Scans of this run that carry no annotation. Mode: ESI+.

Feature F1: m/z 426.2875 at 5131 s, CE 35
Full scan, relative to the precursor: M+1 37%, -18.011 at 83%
408.307 / 100
236.897 / 27
281.225 / 19
325.706 / 19
381.458 / 18
285.697 / 10
357.360 / 8
408.974 / 7
242.977 / 2
279.887 / 2

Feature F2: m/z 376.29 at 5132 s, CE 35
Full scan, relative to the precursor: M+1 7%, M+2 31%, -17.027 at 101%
341.294 / 100
358.330 / 79
359.226 / 54
323.247 / 14
185.222 / 14
273.069 / 12
286.117 / 10
250.212 / 10
356.058 / 9
191.241 / 8
149.147 / 7
253.089 / 7
203.856 / 7
142.032 / 7

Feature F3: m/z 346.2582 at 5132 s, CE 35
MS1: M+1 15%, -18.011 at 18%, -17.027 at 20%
328.240 / 100
315.097 / 36
279.239 / 35
168.990 / 29
329.074 / 26
239.197 / 18
197.231 / 17
275.264 / 16
126.976 / 15
122.951 / 15
225.120 / 15
311.270 / 13
295.149 / 12
136.820 / 11

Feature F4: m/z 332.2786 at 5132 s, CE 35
315.080 / 100
314.120 / 80
283.253 / 38
301.149 / 30
279.283 / 29
261.311 / 24
227.236 / 19
199.028 / 17
264.972 / 16
291.002 / 16
255.292 / 14
175.923 / 13
281.350 / 10
231.293 / 9

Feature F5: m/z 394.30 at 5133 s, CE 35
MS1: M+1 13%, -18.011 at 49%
376.411 / 100
136.960 / 60
122.921 / 56
366.224 / 48
270.845 / 48
336.191 / 32
320.287 / 32
324.318 / 31
354.160 / 30
380.198 / 30
344.843 / 23
353.254 / 23
327.276 / 23
363.102 / 23

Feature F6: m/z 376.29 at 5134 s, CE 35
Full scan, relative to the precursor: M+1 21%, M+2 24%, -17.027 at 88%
341.260 / 100
357.919 / 53
358.899 / 40
326.787 / 25
344.932 / 16
309.369 / 9
286.158 / 9
301.949 / 8
153.181 / 8
298.904 / 7
291.245 / 6
334.117 / 6
247.113 / 6
316.347 / 5

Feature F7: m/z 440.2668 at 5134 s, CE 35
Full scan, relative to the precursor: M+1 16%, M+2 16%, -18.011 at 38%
422.134 / 100
431.184 / 72
409.856 / 36
277.197 / 30
350.061 / 27
405.047 / 24
284.186 / 24
353.321 / 23
213.065 / 22
411.172 / 22
377.020 / 20
328.222 / 19
339.249 / 19
252.084 / 18

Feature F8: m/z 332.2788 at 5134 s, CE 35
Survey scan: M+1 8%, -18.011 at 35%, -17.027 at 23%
301.039 / 100
315.074 / 60
183.207 / 53
239.064 / 47
296.248 / 40
146.939 / 32
297.108 / 29
314.233 / 25
204.936 / 23
173.093 / 21
283.039 / 16
127.014 / 15
98.963 / 14
236.975 / 13

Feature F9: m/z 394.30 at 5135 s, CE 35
376.221 / 100
341.379 / 73
377.359 / 27
323.293 / 18
345.297 / 17
366.664 / 17
145.008 / 16
349.982 / 13
176.790 / 10
213.060 / 10
361.982 / 9
307.896 / 8
185.024 / 7
246.991 / 7

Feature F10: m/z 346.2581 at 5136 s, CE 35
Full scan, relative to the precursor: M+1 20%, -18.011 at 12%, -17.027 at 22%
311.062 / 100
251.259 / 95
275.261 / 88
310.096 / 78
152.895 / 73
276.045 / 62
112.999 / 56
151.070 / 42
149.127 / 38
293.274 / 37
209.118 / 36
329.317 / 34
286.201 / 33
217.032 / 32

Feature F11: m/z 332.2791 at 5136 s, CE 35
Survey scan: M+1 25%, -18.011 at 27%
314.114 / 100
314.988 / 90
279.154 / 82
283.103 / 81
301.023 / 54
197.014 / 51
215.147 / 50
170.045 / 47
242.910 / 47
179.156 / 46
273.271 / 41
222.934 / 36
244.202 / 36
285.156 / 36

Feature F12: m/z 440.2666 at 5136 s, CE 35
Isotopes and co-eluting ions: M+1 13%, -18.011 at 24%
339.382 / 100
421.794 / 80
404.418 / 66
380.824 / 61
409.216 / 56
422.833 / 49
276.973 / 44
350.705 / 42
394.043 / 42
354.357 / 38
351.392 / 32
181.169 / 28
280.996 / 26
279.011 / 22

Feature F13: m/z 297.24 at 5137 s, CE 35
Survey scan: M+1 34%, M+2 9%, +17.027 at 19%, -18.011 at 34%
279.178 / 100
239.146 / 11
243.094 / 9
261.092 / 7
237.179 / 5
211.218 / 3
153.100 / 3
221.173 / 3
168.866 / 3
197.133 / 3
225.016 / 3
223.166 / 3
256.973 / 2
182.985 / 2

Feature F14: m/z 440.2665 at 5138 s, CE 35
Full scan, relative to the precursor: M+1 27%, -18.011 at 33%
422.330 / 100
324.948 / 82
187.224 / 66
285.245 / 66
159.083 / 59
409.079 / 52
391.023 / 51
277.219 / 50
398.433 / 50
280.978 / 49
313.334 / 42
263.224 / 41
219.082 / 41
284.251 / 41

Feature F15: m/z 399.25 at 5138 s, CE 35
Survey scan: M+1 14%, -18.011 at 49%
381.327 / 100
297.321 / 46
269.105 / 20
283.275 / 20
299.375 / 19
339.166 / 14
311.209 / 14
253.166 / 12
382.376 / 11
285.225 / 9
363.421 / 9
279.235 / 9
325.236 / 8
313.267 / 8

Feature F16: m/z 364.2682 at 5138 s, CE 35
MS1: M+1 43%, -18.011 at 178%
347.110 / 100
346.221 / 99
328.309 / 53
333.192 / 44
318.782 / 29
203.000 / 28
209.193 / 24
302.176 / 24
230.863 / 23
322.946 / 22
277.196 / 17
225.136 / 16
320.283 / 13
292.122 / 11

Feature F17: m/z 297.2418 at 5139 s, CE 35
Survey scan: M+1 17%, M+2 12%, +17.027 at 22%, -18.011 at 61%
279.184 / 100
239.112 / 11
243.108 / 9
261.033 / 9
197.017 / 6
221.214 / 5
233.278 / 5
225.115 / 4
227.289 / 3
210.939 / 2
139.039 / 2
280.173 / 2
149.070 / 2

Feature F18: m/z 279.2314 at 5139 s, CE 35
261.242 / 100
243.219 / 39
223.102 / 18
94.969 / 17
122.995 / 12
109.108 / 12
151.136 / 10
219.204 / 9
141.065 / 9
167.066 / 9
195.041 / 9
173.225 / 9
209.153 / 8
165.025 / 8

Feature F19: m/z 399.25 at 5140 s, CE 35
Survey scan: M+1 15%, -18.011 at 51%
381.304 / 100
297.277 / 46
252.942 / 39
311.167 / 38
269.189 / 24
279.341 / 24
255.156 / 23
228.018 / 13
348.110 / 10
241.066 / 10
339.387 / 9
319.053 / 9
212.212 / 9
363.299 / 8

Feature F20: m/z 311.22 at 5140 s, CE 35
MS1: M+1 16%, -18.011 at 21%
293.218 / 100
275.314 / 9
253.165 / 8
211.127 / 5
269.167 / 4
283.065 / 3
251.092 / 3
195.007 / 3
264.923 / 3
267.073 / 3
167.066 / 2
169.028 / 2

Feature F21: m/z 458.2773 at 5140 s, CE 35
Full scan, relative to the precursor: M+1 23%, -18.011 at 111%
439.493 / 100
409.460 / 56
440.367 / 55
388.792 / 43
408.804 / 39
411.343 / 38
345.819 / 33
360.293 / 33
278.952 / 32
367.729 / 28
394.329 / 28
441.106 / 28
286.068 / 27
393.446 / 20

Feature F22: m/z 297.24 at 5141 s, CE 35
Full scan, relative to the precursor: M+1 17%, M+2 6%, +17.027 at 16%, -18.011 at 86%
279.198 / 100
239.132 / 11
261.000 / 9
243.059 / 8
237.109 / 5
183.070 / 4
251.197 / 3
225.073 / 2
197.099 / 2

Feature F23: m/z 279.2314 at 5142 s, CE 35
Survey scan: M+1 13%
261.207 / 100
243.119 / 29
209.186 / 15
223.141 / 14
151.092 / 13
195.096 / 13
137.035 / 11
123.031 / 10
205.115 / 10
165.094 / 9
149.141 / 8
179.123 / 8
221.204 / 7
95.014 / 6

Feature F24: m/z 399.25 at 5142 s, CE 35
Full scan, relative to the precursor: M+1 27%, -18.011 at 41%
381.309 / 100
255.195 / 28
297.178 / 26
283.339 / 18
311.292 / 13
269.191 / 12
268.062 / 10
257.133 / 10
313.279 / 10
299.374 / 9
241.203 / 9
279.259 / 8
363.381 / 8
339.315 / 8

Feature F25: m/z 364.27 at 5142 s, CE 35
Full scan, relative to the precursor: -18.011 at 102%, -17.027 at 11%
347.054 / 100
305.126 / 67
346.350 / 46
328.874 / 44
184.796 / 36
315.186 / 32
203.183 / 32
316.270 / 32
248.266 / 20
322.963 / 17
267.334 / 16
232.127 / 14
169.038 / 13
279.222 / 10

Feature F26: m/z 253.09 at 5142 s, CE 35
235.153 / 100
217.048 / 31
150.938 / 27
225.024 / 11
183.041 / 11
207.201 / 11
189.135 / 10
152.036 / 10
211.176 / 8
193.065 / 8
195.180 / 6
149.189 / 6
154.975 / 5
163.003 / 4

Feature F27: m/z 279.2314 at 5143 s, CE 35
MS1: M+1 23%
261.170 / 100
243.212 / 45
204.961 / 26
137.117 / 13
209.144 / 13
237.261 / 12
94.926 / 12
187.122 / 11
191.156 / 11
165.078 / 11
147.090 / 10
178.822 / 9
151.010 / 9
123.053 / 8

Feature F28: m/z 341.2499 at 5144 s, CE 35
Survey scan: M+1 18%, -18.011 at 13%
325.232 / 100
307.196 / 8
273.322 / 4
247.162 / 3
185.153 / 2

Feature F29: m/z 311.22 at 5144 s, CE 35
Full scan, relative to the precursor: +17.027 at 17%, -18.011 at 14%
293.194 / 100
275.106 / 13
264.748 / 10
302.271 / 9
215.075 / 8
250.902 / 8
210.789 / 6
268.974 / 6
163.078 / 4
177.058 / 3
283.106 / 2
207.056 / 2
247.227 / 2

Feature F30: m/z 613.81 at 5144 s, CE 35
596.594 / 100
403.196 / 78
433.053 / 68
368.383 / 46
576.862 / 44
395.288 / 39
269.185 / 37
509.619 / 37
578.159 / 36
228.019 / 34
459.248 / 32
552.617 / 30
365.441 / 29
565.678 / 24

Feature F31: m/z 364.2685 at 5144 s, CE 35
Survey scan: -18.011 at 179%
346.099 / 100
347.099 / 85
305.222 / 69
330.392 / 34
168.939 / 32
293.257 / 32
147.049 / 30
315.117 / 23
202.964 / 21
336.659 / 20
329.000 / 15
263.046 / 14
355.202 / 13
333.305 / 13

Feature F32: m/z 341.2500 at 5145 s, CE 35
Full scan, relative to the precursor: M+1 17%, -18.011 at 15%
325.392 / 100
324.774 / 17
307.187 / 9
247.216 / 5
109.117 / 3
272.755 / 2
151.041 / 2
294.129 / 2

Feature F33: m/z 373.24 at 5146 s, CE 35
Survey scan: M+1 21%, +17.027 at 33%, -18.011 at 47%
355.372 / 100
279.195 / 31
228.923 / 10
272.980 / 9
174.994 / 6
313.140 / 5
266.795 / 5
311.004 / 4

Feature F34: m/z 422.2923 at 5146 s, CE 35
404.156 / 100
355.278 / 68
373.234 / 66
265.224 / 58
337.296 / 50
387.296 / 28
394.188 / 26
339.686 / 26
263.285 / 20
351.394 / 19
147.171 / 18
215.148 / 18
131.040 / 17
357.224 / 17

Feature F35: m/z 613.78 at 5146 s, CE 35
595.433 / 100
581.577 / 60
524.471 / 59
567.316 / 55
293.273 / 48
554.210 / 46
531.339 / 42
433.522 / 42
557.624 / 41
596.819 / 40
493.694 / 37
352.920 / 35
399.318 / 31
552.434 / 31

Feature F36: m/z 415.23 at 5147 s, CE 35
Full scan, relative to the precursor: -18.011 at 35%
397.219 / 100
298.240 / 46
340.755 / 38
185.078 / 32
369.122 / 30
366.050 / 27
306.231 / 25
299.175 / 24
193.180 / 23
212.120 / 23
256.943 / 22
227.112 / 15
265.154 / 15
379.164 / 14

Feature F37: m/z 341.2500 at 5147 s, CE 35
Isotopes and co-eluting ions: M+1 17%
325.385 / 100
307.293 / 8
324.774 / 6
315.165 / 2

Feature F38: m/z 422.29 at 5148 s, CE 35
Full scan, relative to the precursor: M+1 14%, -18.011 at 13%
404.293 / 100
265.270 / 47
373.108 / 39
357.049 / 37
391.101 / 33
355.159 / 32
279.270 / 27
386.305 / 21
405.177 / 20
337.179 / 17
402.382 / 16
243.262 / 16
261.184 / 14
257.206 / 13

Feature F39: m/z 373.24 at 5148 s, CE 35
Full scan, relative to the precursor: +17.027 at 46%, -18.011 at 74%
355.249 / 100
281.269 / 29
279.231 / 15
186.869 / 12
327.335 / 11
231.194 / 11
227.091 / 8
273.304 / 8
319.341 / 6
328.369 / 5
117.119 / 5
173.216 / 5
238.954 / 5
157.085 / 4

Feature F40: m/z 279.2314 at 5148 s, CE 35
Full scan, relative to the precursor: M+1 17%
262.241 / 100
244.198 / 50
249.035 / 38
166.108 / 14
263.315 / 12
238.268 / 11
109.935 / 10
205.940 / 10
162.054 / 9
220.213 / 9
224.173 / 9
180.172 / 9
221.935 / 7
198.186 / 7

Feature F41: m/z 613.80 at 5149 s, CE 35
595.658 / 100
255.241 / 21
343.056 / 20
385.306 / 10
340.415 / 10
579.647 / 10
443.703 / 7
596.372 / 6
577.427 / 5
416.323 / 4
353.244 / 4
555.073 / 3

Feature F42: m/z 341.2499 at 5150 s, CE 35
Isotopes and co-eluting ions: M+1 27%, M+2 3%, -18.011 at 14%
323.329 / 100
247.224 / 6
299.289 / 3
135.029 / 3
259.153 / 2
245.267 / 2
231.179 / 2

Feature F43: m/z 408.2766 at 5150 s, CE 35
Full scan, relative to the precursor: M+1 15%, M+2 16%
341.238 / 100
390.154 / 86
355.424 / 46
318.725 / 44
373.258 / 44
391.139 / 30
347.928 / 28
201.080 / 23
392.349 / 18
358.847 / 17
388.399 / 16
359.781 / 16
283.126 / 16
323.131 / 13

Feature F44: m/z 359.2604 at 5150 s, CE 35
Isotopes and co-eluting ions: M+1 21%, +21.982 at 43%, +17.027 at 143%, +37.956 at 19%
341.318 / 100
251.132 / 21
247.236 / 9
265.230 / 9
249.078 / 4
133.018 / 3
323.279 / 3
267.022 / 2
233.021 / 2
181.214 / 2

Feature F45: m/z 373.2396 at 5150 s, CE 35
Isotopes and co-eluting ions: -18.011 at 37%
355.075 / 100
279.163 / 45
273.208 / 20
125.046 / 12
327.152 / 9
276.204 / 9
263.203 / 9
191.196 / 7
313.317 / 7
355.950 / 7
145.831 / 7
203.212 / 7
337.345 / 6
265.210 / 6

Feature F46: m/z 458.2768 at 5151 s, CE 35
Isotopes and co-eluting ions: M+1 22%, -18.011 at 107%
440.274 / 100
439.252 / 49
409.096 / 43
427.323 / 30
411.483 / 24
404.821 / 20
412.448 / 17
441.173 / 15
339.723 / 14
434.148 / 13
327.164 / 11
338.369 / 9
357.157 / 9
148.114 / 8

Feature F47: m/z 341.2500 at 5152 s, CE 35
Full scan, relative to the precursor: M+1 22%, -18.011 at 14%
323.365 / 100
245.163 / 6
247.169 / 5
305.262 / 4
135.045 / 4
156.965 / 2
120.949 / 2

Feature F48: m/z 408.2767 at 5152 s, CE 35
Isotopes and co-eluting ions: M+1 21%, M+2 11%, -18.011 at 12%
341.206 / 100
323.227 / 81
390.732 / 64
389.991 / 53
358.951 / 29
377.305 / 14
363.150 / 12
187.191 / 12
208.186 / 11
243.029 / 9
247.006 / 9
366.233 / 9
287.095 / 9
335.184 / 9

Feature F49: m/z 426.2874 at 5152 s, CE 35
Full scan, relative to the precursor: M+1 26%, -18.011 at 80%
407.960 / 100
408.812 / 63
339.335 / 15
255.075 / 8
385.212 / 8
368.122 / 6
361.722 / 6
260.311 / 5
290.160 / 4
167.054 / 4
221.005 / 4
281.181 / 4
370.374 / 4
181.931 / 4

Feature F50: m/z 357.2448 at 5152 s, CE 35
341.330 / 100
251.183 / 34
323.239 / 9
265.279 / 7
247.174 / 5
313.298 / 4
315.278 / 4
121.083 / 3
272.257 / 3
330.352 / 2

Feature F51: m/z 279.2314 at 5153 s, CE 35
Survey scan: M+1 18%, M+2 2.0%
262.153 / 100
249.228 / 19
224.259 / 14
95.028 / 13
152.182 / 12
196.092 / 12
238.214 / 12
166.177 / 12
209.109 / 12
137.090 / 10
109.074 / 10
210.167 / 9
123.031 / 8
179.092 / 8

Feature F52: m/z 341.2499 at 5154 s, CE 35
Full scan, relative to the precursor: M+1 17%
323.272 / 100
247.275 / 9
305.160 / 4
299.278 / 4
135.067 / 3
121.033 / 3
156.917 / 3
187.006 / 3

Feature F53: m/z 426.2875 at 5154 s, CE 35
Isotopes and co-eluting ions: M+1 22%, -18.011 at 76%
408.234 / 100
297.329 / 20
358.022 / 19
339.372 / 18
355.279 / 13
341.091 / 10
332.213 / 9
245.173 / 8
409.365 / 8
350.757 / 8
338.354 / 7
173.082 / 7
298.257 / 6
320.905 / 6

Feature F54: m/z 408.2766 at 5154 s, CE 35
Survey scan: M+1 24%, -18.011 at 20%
341.138 / 100
390.127 / 51
373.142 / 31
391.053 / 31
323.135 / 30
182.978 / 30
359.101 / 19
362.000 / 18
358.182 / 16
125.131 / 12
257.011 / 12
181.177 / 12
188.848 / 11
163.815 / 11

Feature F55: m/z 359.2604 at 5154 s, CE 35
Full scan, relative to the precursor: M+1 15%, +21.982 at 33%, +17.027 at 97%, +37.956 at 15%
341.365 / 100
265.265 / 21
251.308 / 13
310.355 / 7
323.354 / 7
233.079 / 6
313.246 / 5
204.948 / 4
208.140 / 4
343.971 / 3
187.069 / 3
218.939 / 2
174.178 / 2
249.210 / 2

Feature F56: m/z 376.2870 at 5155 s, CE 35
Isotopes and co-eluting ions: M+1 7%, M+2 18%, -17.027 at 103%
341.133 / 100
358.342 / 53
295.318 / 19
326.987 / 16
291.094 / 13
356.736 / 13
359.029 / 11
248.881 / 8
323.245 / 6
292.106 / 5
137.131 / 4
309.142 / 4
360.777 / 3
349.358 / 3

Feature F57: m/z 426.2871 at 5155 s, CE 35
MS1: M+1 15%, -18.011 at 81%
408.276 / 100
407.335 / 30
390.357 / 17
380.364 / 15
398.660 / 13
327.938 / 13
265.215 / 12
409.183 / 12
339.309 / 12
393.089 / 10
395.274 / 9
391.449 / 7
263.283 / 7
308.175 / 7

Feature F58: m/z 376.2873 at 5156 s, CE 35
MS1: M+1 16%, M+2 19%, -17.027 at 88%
341.189 / 100
327.231 / 37
359.408 / 22
339.933 / 13
312.229 / 8
335.174 / 8
150.805 / 8
169.087 / 7
192.900 / 6
153.195 / 6
331.224 / 4
278.092 / 4
221.135 / 4
299.021 / 4

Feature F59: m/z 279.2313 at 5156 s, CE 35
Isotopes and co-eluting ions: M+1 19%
262.166 / 100
263.253 / 49
249.166 / 21
244.274 / 16
178.119 / 12
167.143 / 12
165.063 / 11
151.189 / 11
123.036 / 10
138.007 / 8
179.032 / 7
128.124 / 7
109.077 / 6
95.966 / 6

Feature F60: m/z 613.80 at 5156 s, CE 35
596.339 / 100
595.279 / 71
433.195 / 35
568.016 / 34
578.400 / 30
468.325 / 27
546.720 / 26
537.875 / 26
599.566 / 23
443.280 / 23
243.741 / 17
265.032 / 16
415.509 / 16
537.108 / 14

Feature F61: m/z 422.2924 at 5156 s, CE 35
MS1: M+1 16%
404.172 / 100
296.861 / 62
339.728 / 49
351.027 / 48
265.050 / 39
132.856 / 33
312.240 / 32
373.321 / 28
337.055 / 25
391.130 / 25
384.881 / 22
247.088 / 21
287.822 / 18
357.243 / 18

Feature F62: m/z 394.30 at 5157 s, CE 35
341.252 / 100
376.203 / 90
291.290 / 36
359.051 / 30
347.328 / 21
378.043 / 18
385.686 / 15
349.254 / 13
348.079 / 13
125.165 / 12
344.915 / 12
327.040 / 10
274.259 / 9
118.989 / 8

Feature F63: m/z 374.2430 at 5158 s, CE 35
341.289 / 100
359.061 / 37
358.046 / 18
327.041 / 13
221.212 / 7
163.165 / 6
226.876 / 6
265.299 / 5
204.950 / 5
331.910 / 5
366.880 / 4
353.354 / 4
340.293 / 3
237.789 / 3

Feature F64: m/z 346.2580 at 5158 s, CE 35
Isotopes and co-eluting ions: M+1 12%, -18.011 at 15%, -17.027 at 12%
328.192 / 100
329.076 / 75
297.273 / 37
251.240 / 34
327.217 / 31
293.218 / 27
275.146 / 21
253.218 / 19
310.198 / 18
279.332 / 14
149.093 / 14
212.923 / 12
225.084 / 11
287.072 / 11

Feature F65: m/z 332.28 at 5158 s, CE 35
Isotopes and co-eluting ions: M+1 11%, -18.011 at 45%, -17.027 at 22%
279.284 / 100
315.191 / 50
314.212 / 33
275.025 / 27
261.257 / 25
190.874 / 24
161.189 / 23
133.960 / 19
283.336 / 17
301.047 / 17
316.102 / 15
178.986 / 15
266.904 / 13
232.086 / 10

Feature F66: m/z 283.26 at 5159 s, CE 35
265.160 / 100
247.285 / 28
225.022 / 13
135.081 / 9
149.169 / 6
165.145 / 6
223.181 / 5
274.139 / 5
176.979 / 5
163.113 / 5
94.985 / 5
227.223 / 5
205.092 / 4
141.000 / 4

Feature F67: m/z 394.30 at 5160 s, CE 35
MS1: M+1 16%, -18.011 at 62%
376.344 / 100
341.407 / 58
353.196 / 15
359.309 / 15
165.167 / 10
191.962 / 6
225.948 / 4
358.229 / 4

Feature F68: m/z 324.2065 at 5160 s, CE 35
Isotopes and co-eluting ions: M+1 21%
268.201 / 100
212.026 / 3

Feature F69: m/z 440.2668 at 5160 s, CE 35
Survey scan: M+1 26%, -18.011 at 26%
187.204 / 100
422.064 / 80
315.220 / 75
144.979 / 67
260.716 / 54
353.302 / 53
379.944 / 43
423.087 / 37
209.193 / 35
373.252 / 35
409.478 / 28
349.858 / 28
405.234 / 27
391.261 / 24

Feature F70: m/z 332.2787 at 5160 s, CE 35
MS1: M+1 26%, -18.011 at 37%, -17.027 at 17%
314.174 / 100
279.196 / 98
301.026 / 71
315.137 / 66
221.145 / 36
124.960 / 31
256.204 / 31
290.821 / 30
283.128 / 30
229.061 / 23
286.129 / 22
308.712 / 20
239.104 / 19
171.154 / 12

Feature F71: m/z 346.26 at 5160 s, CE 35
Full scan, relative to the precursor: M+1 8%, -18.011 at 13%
328.018 / 100
328.836 / 70
310.304 / 43
296.886 / 37
279.251 / 32
315.045 / 24
275.295 / 20
167.113 / 17
283.160 / 17
251.224 / 17
316.330 / 16
300.297 / 16
179.009 / 15
253.144 / 14

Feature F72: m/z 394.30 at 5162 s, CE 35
376.325 / 100
320.653 / 74
338.420 / 55
327.355 / 27
377.399 / 22
358.885 / 20
215.274 / 14
133.997 / 11
334.302 / 9
263.216 / 8
357.862 / 8

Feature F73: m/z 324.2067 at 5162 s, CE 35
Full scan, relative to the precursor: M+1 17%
268.163 / 100
212.142 / 3

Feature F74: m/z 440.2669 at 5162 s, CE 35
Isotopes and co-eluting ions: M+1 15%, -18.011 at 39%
422.405 / 100
353.366 / 22
382.206 / 19
294.195 / 16
395.208 / 11
404.744 / 10
227.190 / 9
211.228 / 9
349.356 / 9
207.032 / 8
399.351 / 8
143.081 / 8
393.412 / 7
208.959 / 7

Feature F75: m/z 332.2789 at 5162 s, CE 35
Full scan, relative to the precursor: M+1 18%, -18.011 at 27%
296.363 / 100
314.151 / 96
265.322 / 83
301.058 / 74
315.184 / 66
197.014 / 52
227.092 / 49
177.187 / 49
304.278 / 42
239.086 / 37
250.051 / 37
151.093 / 34
212.148 / 28
133.071 / 26

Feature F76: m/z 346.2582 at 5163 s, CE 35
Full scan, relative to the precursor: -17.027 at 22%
328.134 / 100
275.296 / 49
329.156 / 43
315.226 / 38
293.297 / 31
279.283 / 31
297.192 / 21
227.134 / 18
196.992 / 15
316.171 / 14
161.180 / 14
198.988 / 12
251.244 / 12
332.200 / 10

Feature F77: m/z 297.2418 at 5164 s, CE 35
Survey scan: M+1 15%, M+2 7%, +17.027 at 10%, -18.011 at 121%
279.245 / 100
243.032 / 12
239.220 / 9
261.001 / 7
251.242 / 5
237.121 / 4
224.958 / 4
232.910 / 3
227.042 / 3
197.075 / 3

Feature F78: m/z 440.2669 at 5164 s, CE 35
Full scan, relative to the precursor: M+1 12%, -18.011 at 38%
422.180 / 100
405.067 / 18
149.157 / 18
394.218 / 13
186.851 / 12
140.958 / 12
423.327 / 11
365.999 / 10
241.082 / 10
391.260 / 9
389.780 / 7
308.946 / 7
387.283 / 6
260.859 / 6

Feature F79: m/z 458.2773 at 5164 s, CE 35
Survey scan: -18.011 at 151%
337.239 / 100
441.228 / 98
409.478 / 90
416.941 / 67
440.252 / 49
422.291 / 35
412.395 / 31
222.020 / 31
400.263 / 24
165.051 / 21
141.011 / 21
381.391 / 20
431.360 / 20
423.342 / 16

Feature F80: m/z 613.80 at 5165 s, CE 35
595.656 / 100
404.228 / 52
596.415 / 49
567.317 / 27
525.184 / 27
503.295 / 24
507.376 / 23
393.239 / 21
428.789 / 21
515.155 / 20
578.355 / 18
221.026 / 18
515.756 / 17
500.262 / 15

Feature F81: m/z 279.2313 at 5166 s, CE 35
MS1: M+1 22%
261.161 / 100
243.214 / 36
123.034 / 20
161.074 / 20
165.079 / 18
204.876 / 18
223.041 / 14
209.135 / 13
237.211 / 13
195.211 / 12
167.048 / 12
145.148 / 12
108.956 / 11
151.035 / 10

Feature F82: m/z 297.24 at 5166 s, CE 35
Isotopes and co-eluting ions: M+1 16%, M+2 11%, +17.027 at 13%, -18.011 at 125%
279.275 / 100
243.246 / 7
225.243 / 6
197.142 / 5
146.858 / 5
261.132 / 4
268.962 / 4
251.051 / 4
130.893 / 4
238.801 / 3
256.813 / 3
207.228 / 3
194.979 / 3
159.062 / 2

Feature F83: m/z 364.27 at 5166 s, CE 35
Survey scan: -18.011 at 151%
346.165 / 100
347.127 / 93
305.262 / 88
329.062 / 74
185.037 / 52
297.354 / 46
341.126 / 39
318.158 / 37
283.242 / 37
113.144 / 34
281.309 / 32
276.238 / 22
203.048 / 20
139.895 / 20

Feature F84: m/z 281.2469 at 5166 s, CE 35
265.237 / 100
247.186 / 48
224.964 / 9
135.064 / 9
109.052 / 5
100.878 / 4
222.985 / 4
123.038 / 4
239.204 / 4
236.975 / 4
182.990 / 3
151.166 / 3
149.099 / 3
167.003 / 3

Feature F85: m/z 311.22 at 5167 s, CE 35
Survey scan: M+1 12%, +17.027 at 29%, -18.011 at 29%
293.141 / 100
275.309 / 11
253.273 / 7
265.230 / 4
185.120 / 3
143.065 / 3
195.077 / 2
247.214 / 2
269.094 / 2
196.998 / 2

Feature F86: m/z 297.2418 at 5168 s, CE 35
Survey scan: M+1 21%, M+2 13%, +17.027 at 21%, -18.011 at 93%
279.198 / 100
239.260 / 15
261.102 / 10
197.031 / 9
243.010 / 8
254.881 / 7
211.218 / 6
237.103 / 6
203.192 / 4
175.028 / 2
225.073 / 2

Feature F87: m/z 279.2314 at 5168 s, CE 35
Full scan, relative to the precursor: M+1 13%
261.172 / 100
243.221 / 47
123.051 / 18
223.042 / 17
137.005 / 13
165.136 / 12
187.187 / 12
95.070 / 12
209.094 / 11
109.050 / 10
195.034 / 10
179.078 / 8
167.014 / 8
161.107 / 8

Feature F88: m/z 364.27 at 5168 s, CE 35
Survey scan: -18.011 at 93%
346.114 / 100
305.045 / 95
347.290 / 62
350.847 / 29
317.030 / 20
219.214 / 18
290.130 / 18
318.741 / 18
279.021 / 16
262.127 / 16
328.344 / 16
297.372 / 14
329.402 / 14
137.050 / 14

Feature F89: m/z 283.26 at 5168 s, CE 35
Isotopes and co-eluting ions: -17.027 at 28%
265.246 / 100
247.263 / 35
225.188 / 18
273.969 / 11
94.897 / 7
151.175 / 7
149.176 / 7
177.152 / 6
237.099 / 6
164.894 / 5
121.044 / 4
168.837 / 4
228.871 / 4
221.028 / 4

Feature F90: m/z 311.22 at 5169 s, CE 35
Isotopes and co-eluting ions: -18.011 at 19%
293.109 / 100
275.140 / 16
253.026 / 5
265.133 / 5
211.208 / 3
293.836 / 3
234.965 / 3
217.251 / 2
251.114 / 2

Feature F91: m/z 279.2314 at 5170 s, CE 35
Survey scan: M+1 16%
261.186 / 100
243.252 / 48
204.903 / 23
136.989 / 20
209.184 / 15
221.140 / 15
109.060 / 15
223.166 / 11
194.931 / 11
233.151 / 10
219.249 / 10
122.980 / 10
177.103 / 9
95.071 / 8

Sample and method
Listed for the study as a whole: food metagenome, blank sample
Instrument: LTQ-FT (Thermo Fisher Scientific)
This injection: food: Lactic acid bacteria beverages; organism: food metagenome
Title: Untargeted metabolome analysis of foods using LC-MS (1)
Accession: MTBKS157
